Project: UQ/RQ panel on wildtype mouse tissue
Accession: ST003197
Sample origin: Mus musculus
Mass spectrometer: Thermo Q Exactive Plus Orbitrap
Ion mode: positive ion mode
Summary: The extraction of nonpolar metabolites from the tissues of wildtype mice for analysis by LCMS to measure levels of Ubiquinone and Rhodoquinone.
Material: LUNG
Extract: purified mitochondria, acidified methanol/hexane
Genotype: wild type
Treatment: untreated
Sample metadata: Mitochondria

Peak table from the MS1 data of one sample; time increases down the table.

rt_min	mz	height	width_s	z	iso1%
8.13	886.707	1.5e4	1	-	-
8.13	792.581	2.0e4	1	-	-
8.14	733.559	1.5e4	2	-	-
8.14	883.666	1.7e4	2	-	-
8.14	836.582	1.5e4	6	-	-
8.14	938.732	1.5e4	4	-	-
8.14	943.716	1.4e4	7	-	-
8.14	751.542	1.5e4	3	-	-
8.15	885.708	2.9e4	7	-	-
8.15	730.564	2.3e4	1	-	-
8.15	793.599	2.2e4	9	-	-
8.15	751.531	2.1e4	1	-	-
8.15	913.712	2.0e4	3	-	-
8.15	880.628	1.4e4	2	-	-
8.15	891.675	1.5e4	4	-	-
8.16	791.553	1.7e4	5	-	-
8.16	880.602	1.5e4	1	-	-
8.16	917.691	2.4e4	5	-	-
8.16	872.737	2.0e4	6	-	-
8.16	727.463	1.9e4	20	-	-
8.16	706.510	1.5e4	3	-	-
8.16	927.714	1.4e4	2	-	-
8.16	841.660	1.4e4	2	-	-
8.16	719.545	1.5e4	8	-	-
8.16	641.593	1.8e4	13	-	-
8.16	892.849	1.5e4	2	-	-
8.16	643.519	1.5e4	11	-	-
8.17	730.560	2.0e4	1	-	-
8.17	601.467	1.6e4	2	-	-
8.17	937.712	2.3e4	2	-	-
8.17	909.670	2.0e4	3	-	-
8.17	883.673	1.9e4	3	-	-
8.17	710.504	1.7e4	2	-	-
8.17	673.528	1.7e4	5	-	-
8.17	939.724	1.5e4	7	-	-
8.18	912.717	2.0e4	6	-	-
8.18	791.546	1.6e4	2	-	-
8.18	776.580	1.5e4	12	-	-
8.18	693.464	1.4e4	2	-	-
8.18	817.449	2.7e4	4	-	-
8.18	870.719	2.5e4	2	-	-
8.18	880.627	1.5e4	2	-	-
8.18	775.571	1.5e4	1	-	-
8.18	853.734	1.4e4	13	-	-
8.18	633.648	1.4e4	2	-	-
8.18	619.436	1.4e4	6	-	-
8.18	863.611	1.5e4	1	-	-
8.19	850.800	1.8e4	2	-	-
8.19	906.874	1.9e4	2	-	-
8.19	874.786	1.8e4	5	-	-
8.19	777.589	1.7e4	3	-	-
8.19	899.741	1.7e4	3	-	-
8.19	775.578	1.6e4	16	-	-
8.19	823.784	1.5e4	4	-	-
8.20	792.593	2.6e4	5	-	-
8.20	649.442	1.9e4	8	-	-
8.20	926.766	1.9e4	2	-	-
8.20	666.464	1.6e4	12	-	-
8.20	861.595	1.4e4	2	-	-
8.20	777.578	1.4e4	3	-	-
8.20	601.468	2.1e4	7	-	-
8.20	726.454	2.0e4	19	-	-
8.20	891.684	1.5e4	2	-	-
8.21	648.470	1.4e4	9	-	-
8.21	705.521	1.8e4	1	-	-
8.21	832.635	1.6e4	8	-	-
8.21	659.516	1.7e4	8	-	-
8.21	791.555	1.6e4	2	-	-
8.21	872.732	1.6e4	1	-	-
8.21	880.607	1.5e4	1	-	-
8.22	879.612	2.4e4	1	1	61
8.22	913.707	1.9e4	2	-	-
8.22	915.701	1.5e4	7	-	-
8.22	793.599	1.7e4	2	-	-
8.22	884.696	1.5e4	2	-	-
8.22	673.537	1.4e4	2	-	-
8.22	906.843	2.0e4	6	-	-
8.22	881.784	2.0e4	6	-	-
8.22	910.795	2.0e4	1	-	-
8.22	811.565	1.5e4	5	-	-
8.23	883.673	2.0e4	3	-	-
8.23	792.582	2.0e4	2	-	-
8.23	633.647	1.6e4	2	-	-
8.23	934.876	1.6e4	6	-	-
8.23	892.686	1.4e4	11	-	-
8.23	686.434	2.6e4	1	-	-
8.24	638.603	3.7e4	1	1	42
8.24	767.529	1.8e4	15	-	-
8.24	793.589	1.5e4	1	-	-
8.24	746.557	1.4e4	3	-	-
8.24	733.549	1.4e4	3	-	-
8.25	762.561	1.7e4	7	-	-
8.25	879.599	2.5e4	4	-	-
8.25	746.564	1.7e4	6	-	-
8.25	872.745	1.6e4	2	-	-
8.25	841.678	1.5e4	4	-	-
8.25	857.659	1.5e4	2	-	-
8.25	934.885	1.5e4	1	-	-
8.25	638.615	3.4e4	7	-	-
8.25	949.285	1.8e4	11	-	-
8.25	730.566	1.8e4	1	-	-
8.25	706.504	1.6e4	4	-	-
8.25	855.745	1.4e4	2	-	-
8.25	721.496	1.4e4	5	-	-
8.26	702.524	1.9e4	2	1	60
8.26	791.557	1.9e4	1	-	-
8.26	689.524	1.7e4	2	-	-
8.26	836.586	1.7e4	5	-	-
8.26	774.588	1.6e4	8	-	-
8.26	874.793	1.5e4	1	-	-
8.26	823.797	2.0e4	5	-	-
8.27	993.760	1.7e4	2	-	-
8.27	751.524	1.7e4	8	-	-
8.27	700.560	1.7e4	4	-	-
8.27	817.449	2.9e4	3	-	-
8.27	870.712	2.6e4	12	-	-
8.27	792.584	2.1e4	3	-	-
8.27	977.788	2.1e4	9	-	-
8.27	791.548	1.9e4	7	-	-
8.27	693.469	1.6e4	2	-	-
8.27	811.563	1.5e4	1	-	-
8.27	789.606	1.4e4	1	-	-
8.27	757.467	1.4e4	5	-	-
8.27	743.438	1.4e4	4	-	-
8.27	861.608	1.4e4	2	-	-
8.27	948.282	1.9e4	11	-	-
8.27	950.282	1.6e4	8	-	-
8.27	872.747	1.6e4	5	-	-
8.28	883.666	2.5e4	2	-	-
8.28	835.574	2.0e4	10	-	-
8.28	818.839	1.9e4	3	-	-
8.28	677.482	1.9e4	12	-	-
8.28	927.191	1.6e4	5	-	-
8.28	819.598	1.6e4	17	-	-
8.28	731.503	1.5e4	2	-	-
8.28	961.826	1.5e4	3	-	-
8.28	686.422	3.7e4	6	-	-
8.28	753.511	2.5e4	27	-	-
8.28	913.714	2.3e4	3	-	-
8.28	793.596	1.9e4	8	-	-
8.28	814.642	1.7e4	12	-	-
8.28	928.192	1.7e4	9	-	-
8.28	933.877	1.5e4	2	-	-
8.28	751.544	1.5e4	1	-	-
8.28	777.583	1.4e4	6	-	-
8.28	892.686	1.4e4	2	-	-
8.28	631.550	3.8e4	13	-	-
8.28	732.557	2.7e4	22	-	-
8.28	917.700	2.3e4	6	-	-
8.28	639.614	2.0e4	8	-	-
8.28	659.518	1.6e4	1	-	-
8.28	928.750	1.4e4	1	-	-
8.28	635.463	3.2e4	190	1	24
8.28	797.537	1.6e4	1	-	-
8.28	874.791	1.4e4	2	-	-
8.29	737.551	3.7e4	129	-	-
8.29	614.491	2.3e4	2	-	-
8.29	835.572	2.6e4	26	-	-
8.29	690.524	1.8e4	18	-	-
8.29	911.261	3.1e4	10	-	-
8.29	753.505	2.4e4	3	-	-
8.29	958.884	2.1e4	8	-	-
8.29	710.514	1.9e4	2	-	-
8.29	868.698	1.8e4	8	-	-
8.29	929.190	1.7e4	7	1	61
8.29	749.547	1.6e4	7	-	-
8.29	744.576	1.4e4	2	-	-
8.29	956.881	1.9e4	8	-	-
8.29	994.758	1.8e4	4	-	-
8.29	961.821	1.7e4	6	-	-
8.30	673.536	1.5e4	2	-	-
8.30	927.765	3.1e4	4	-	-
8.30	995.762	1.6e4	5	-	-
8.30	993.767	1.6e4	1	-	-
8.30	978.798	1.4e4	5	-	-
8.31	775.582	1.5e4	2	-	-
8.31	937.833	2.9e4	3	-	-
8.31	937.846	2.2e4	2	-	-
8.31	957.275	2.0e4	12	1	94
8.31	705.512	1.8e4	19	-	-
8.32	614.487	3.0e4	27	-	-
8.32	673.527	1.8e4	5	-	-
8.32	881.774	1.6e4	2	-	-
8.32	693.455	1.4e4	1	-	-
8.32	867.689	2.8e4	8	-	-
8.32	817.473	2.4e4	11	-	-
8.32	891.682	2.1e4	5	-	-
8.32	751.527	1.7e4	3	-	-
8.32	885.696	2.9e4	5	-	-
8.32	702.536	2.2e4	4	-	-
8.32	900.788	1.6e4	1	-	-
8.32	945.727	1.5e4	5	-	-
8.32	707.488	1.5e4	1	-	-
8.33	649.444	1.8e4	1	-	-
8.33	883.667	1.6e4	5	-	-
8.33	836.576	1.6e4	1	-	-
8.33	700.555	1.5e4	3	-	-
8.33	661.503	2.1e4	9	-	-
8.33	886.701	1.6e4	7	1	69
8.33	774.590	1.4e4	1	-	-
8.34	776.582	1.8e4	12	-	-
8.34	706.507	1.8e4	7	-	-
8.34	767.535	1.7e4	4	-	-
8.34	726.457	1.6e4	1	-	-
8.34	659.518	1.5e4	2	-	-
8.34	811.567	1.5e4	5	-	-
8.34	773.435	3.0e4	4	1	45
8.34	937.835	2.4e4	1	-	-
8.35	617.470	1.6e4	17	-	-
8.35	749.542	1.5e4	3	-	-
8.35	733.549	1.7e4	4	-	-
8.36	753.513	2.1e4	6	-	-
8.36	943.717	1.7e4	9	-	-
8.36	900.770	1.6e4	1	-	-
8.36	648.472	1.6e4	6	-	-
8.36	761.580	1.4e4	13	-	-
8.36	884.678	1.4e4	4	-	-
8.36	686.404	3.2e4	1	-	-
8.36	677.478	2.0e4	3	-	-
8.36	601.476	2.0e4	1	-	-
8.36	841.670	1.9e4	5	1	64
8.36	710.508	1.9e4	3	-	-
8.36	836.582	1.5e4	2	-	-
8.36	920.711	2.7e4	12	-	-
8.36	792.588	2.4e4	7	-	-
8.36	605.418	1.9e4	20	-	-
8.36	707.491	1.4e4	3	-	-
8.36	647.472	1.4e4	1	-	-
8.36	932.866	4.9e4	16	-	-
8.36	994.765	2.4e4	14	1	63
8.36	917.695	2.0e4	2	-	-
8.36	880.600	1.7e4	1	-	-
8.37	937.842	2.5e4	1	-	-
8.37	721.496	1.6e4	11	-	-
8.37	767.528	1.5e4	2	-	-
8.37	777.593	1.5e4	2	-	-
8.37	647.461	1.4e4	2	-	-
8.37	717.553	1.4e4	6	-	-
8.37	701.408	3.9e4	9	-	-
8.37	638.614	2.7e4	9	-	-
8.37	660.493	2.5e4	21	-	-
8.37	730.426	2.3e4	6	-	-
8.37	762.561	1.9e4	24	-	-
8.37	649.451	1.8e4	1	1	43
8.37	933.688	1.5e4	16	-	-
8.37	854.572	1.4e4	1	-	-
8.38	796.527	2.5e4	46	-	-
8.38	659.511	1.5e4	3	-	-
8.38	750.524	2.0e4	7	-	-
8.38	907.847	2.0e4	9	-	-
8.38	913.710	1.9e4	4	-	-
8.38	656.525	1.7e4	15	-	-
8.38	612.505	1.4e4	24	-	-
8.38	649.442	1.7e4	3	1	46
8.38	645.506	2.2e4	18	-	-
8.38	868.703	2.0e4	1	-	-
8.38	643.521	1.6e4	6	-	-
8.38	970.745	1.4e4	2	1	74
8.38	880.627	1.4e4	2	-	-
8.39	773.435	4.5e4	1	-	-
8.39	679.484	4.3e4	60	-	-
8.39	879.609	2.7e4	9	-	-
8.39	933.872	2.6e4	17	-	-
8.39	907.649	2.5e4	3	-	-
8.39	704.518	2.0e4	24	-	-
8.39	937.839	2.0e4	3	-	-
8.39	863.614	2.0e4	5	-	-
8.39	819.598	1.9e4	6	-	-
8.39	814.652	1.7e4	1	-	-
8.39	918.704	1.7e4	9	-	-
8.39	836.587	1.6e4	1	-	-
8.39	858.668	1.6e4	16	-	-
8.39	777.577	1.5e4	1	-	-
8.39	747.535	1.5e4	3	-	-
8.39	881.634	1.4e4	1	-	-
8.39	967.750	3.7e4	13	-	-
8.39	721.506	1.4e4	2	-	-
8.39	912.797	1.5e4	3	-	-
8.40	836.578	1.7e4	1	-	-
8.40	746.555	1.6e4	2	-	-
8.40	727.468	1.6e4	4	-	-
8.40	774.582	1.5e4	4	-	-
8.40	656.536	1.5e4	2	-	-
8.40	700.563	1.4e4	2	-	-
8.40	702.535	1.9e4	1	-	-
8.40	767.532	1.7e4	3	-	-
8.40	744.583	1.7e4	16	-	-
8.40	700.554	1.6e4	4	-	-
8.40	673.534	1.6e4	1	-	-
8.40	748.549	2.4e4	18	-	-
8.40	733.546	1.4e4	2	-	-
8.40	820.603	1.4e4	5	-	-
8.41	907.871	2.6e4	18	-	-
8.41	913.724	1.7e4	2	-	-
8.41	793.596	1.5e4	1	-	-
8.42	677.476	1.7e4	2	-	-
8.42	701.400	2.9e4	1	-	-
8.42	730.424	2.4e4	3	-	-
8.42	751.531	1.8e4	2	-	-
8.42	733.557	1.8e4	2	-	-
8.42	918.702	1.8e4	6	-	-
8.42	886.702	1.6e4	2	-	-
8.42	775.583	1.5e4	13	-	-
8.42	861.602	1.4e4	8	-	-
8.42	901.739	1.4e4	1	-	-
8.42	884.784	2.6e4	2	-	-
8.42	677.486	1.6e4	4	-	-
8.42	673.524	1.4e4	1	-	-
8.43	750.526	2.0e4	5	-	-
8.43	898.741	2.1e4	2	-	-
8.43	907.651	1.8e4	1	-	-
8.43	690.524	1.6e4	7	-	-
8.43	870.718	1.5e4	1	-	-
8.43	731.494	1.4e4	3	-	-
8.43	605.541	3.0e4	17	-	-
8.43	710.511	2.2e4	12	-	-
8.44	968.753	2.8e4	20	-	-
8.44	746.562	1.7e4	12	-	-
8.44	811.567	1.5e4	4	-	-
8.44	649.449	1.7e4	1	-	-
8.44	717.564	1.6e4	3	-	-
8.44	970.747	1.6e4	3	-	-
8.44	858.668	1.4e4	5	-	-
8.44	730.560	2.1e4	1	-	-
8.44	790.581	1.5e4	4	-	-
8.45	753.513	2.1e4	5	1	36
8.45	931.870	2.0e4	2	-	-
8.45	748.555	1.8e4	1	-	-
8.45	870.709	2.1e4	2	-	-
8.45	937.722	2.0e4	4	1	53
8.45	891.685	2.0e4	11	-	-
8.45	649.439	1.8e4	2	-	-
8.45	907.669	1.7e4	5	-	-
8.45	738.540	1.4e4	8	-	-
8.45	867.692	2.6e4	4	-	-
8.45	885.673	1.5e4	3	-	-
8.45	969.747	2.7e4	20	1	55
8.45	677.474	1.7e4	2	-	-
8.46	920.705	2.4e4	4	-	-
8.46	907.654	1.8e4	2	-	-
8.46	774.589	1.6e4	11	-	-
8.46	915.704	1.5e4	2	-	-
8.46	892.692	1.5e4	16	-	-
8.46	701.401	3.1e4	2	-	-
8.46	605.418	2.3e4	4	-	-
8.46	793.597	1.7e4	1	-	-
8.46	777.583	1.6e4	9	-	-
8.46	693.469	1.4e4	3	-	-
8.46	767.530	1.9e4	13	-	-
8.46	705.512	1.6e4	14	-	-
8.46	792.584	2.3e4	5	-	-
8.46	817.450	2.2e4	2	-	-
8.46	730.552	2.1e4	4	-	-
8.46	791.544	1.9e4	2	-	-
8.46	811.548	1.4e4	1	-	-
8.46	905.659	1.4e4	5	-	-
8.47	642.513	3.1e4	91	-	-
8.47	689.528	2.0e4	9	1	68
8.48	661.504	2.4e4	7	-	-
8.48	601.471	2.2e4	9	-	-
8.48	749.547	1.5e4	4	-	-
8.48	685.413	5.9e4	1	-	-
8.48	751.525	1.7e4	3	-	-
8.48	702.534	2.3e4	15	-	-
8.48	660.489	2.2e4	2	-	-
8.49	605.414	1.6e4	1	-	-
8.49	912.802	1.4e4	2	-	-
8.49	968.762	2.2e4	1	-	-
8.49	689.524	2.1e4	1	-	-
8.49	731.488	1.5e4	2	-	-
8.49	811.563	1.4e4	1	-	-
8.49	686.543	2.3e4	3	-	-
8.50	744.587	1.9e4	5	-	-
8.50	686.426	2.8e4	2	-	-
8.50	928.760	2.2e4	5	-	-
8.50	936.831	2.0e4	3	-	-
8.50	793.604	1.9e4	2	-	-
8.50	751.543	1.6e4	2	-	-
8.50	732.562	2.2e4	1	-	-
8.50	836.582	1.7e4	6	-	-
8.50	726.451	1.6e4	2	-	-
8.50	817.472	1.8e4	2	-	-
8.50	677.491	1.5e4	2	-	-
8.51	911.819	3.7e4	4	-	-
8.51	910.268	1.9e4	4	-	-
8.51	733.553	1.5e4	5	-	-
8.51	703.543	1.4e4	3	-	-
8.51	817.452	2.0e4	1	-	-
8.52	638.603	2.8e4	2	-	-
8.52	792.592	1.8e4	1	-	-
8.52	733.545	1.5e4	3	-	-
8.52	907.670	1.8e4	5	-	-
8.52	689.531	1.7e4	2	-	-
8.52	858.669	1.6e4	9	-	-
8.52	730.565	2.2e4	3	-	-
8.52	649.445	1.8e4	10	-	-
8.52	945.733	1.6e4	6	-	-
8.52	820.603	1.5e4	11	-	-
8.53	686.534	2.1e4	1	-	-
8.53	717.557	1.6e4	12	-	-
